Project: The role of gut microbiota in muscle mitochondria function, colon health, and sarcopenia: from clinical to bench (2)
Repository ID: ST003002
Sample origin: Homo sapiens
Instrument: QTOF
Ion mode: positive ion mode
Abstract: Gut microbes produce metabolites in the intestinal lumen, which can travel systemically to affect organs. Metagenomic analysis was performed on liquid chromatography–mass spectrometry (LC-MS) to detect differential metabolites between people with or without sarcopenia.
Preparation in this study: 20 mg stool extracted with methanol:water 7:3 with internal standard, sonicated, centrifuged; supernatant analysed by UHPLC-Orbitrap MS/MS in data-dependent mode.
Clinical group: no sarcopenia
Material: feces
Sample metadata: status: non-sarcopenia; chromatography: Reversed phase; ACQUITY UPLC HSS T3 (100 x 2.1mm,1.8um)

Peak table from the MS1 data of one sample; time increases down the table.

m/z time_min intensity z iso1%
658.5 10.14 5.4e2 - -
81.0 10.14 4.0e2 - -
228.1 10.14 3.9e2 - -
89.1 10.14 3.4e2 - -
430.3 10.14 3.3e2 - -
491.4 10.15 3.6e2 - -
239.1 10.15 2.8e2 - -
429.3 10.17 1.3e3 - -
614.4 10.17 7.7e2 - -
207.2 10.17 3.4e2 - -
446.3 10.17 5.7e2 - -
425.3 10.17 4.1e2 - -
570.5 10.17 2.8e2 - -
570.4 10.18 5.9e2 - -
195.1 10.18 3.0e2 - -
424.4 10.19 1.7e3 1 31
441.4 10.19 5.6e2 - -
408.4 10.19 3.2e2 - -
229.1 10.19 3.0e2 - -
575.4 10.19 2.7e2 - -
469.3 10.20 1.1e3 1 43
380.3 10.20 9.1e2 - -
108.0 10.21 6.3e2 - -
443.4 10.22 1.2e3 1 34
461.4 10.22 1.1e3 - -
279.2 10.22 3.5e2 - -
341.3 10.22 3.5e2 - -
385.3 10.22 7.3e2 - -
336.3 10.22 2.9e2 - -
618.4 10.23 8.5e2 - -
616.4 10.24 7.1e2 - -
283.3 10.24 5.0e2 - -
445.4 10.24 3.0e2 - -
612.2 10.25 3.8e2 - -
89.1 10.25 3.2e2 - -
297.2 10.26 3.6e2 - -
574.3 10.27 7.5e2 1 43
395.3 10.27 7.0e2 - -
373.3 10.27 4.1e2 - -
401.3 10.27 3.5e2 - -
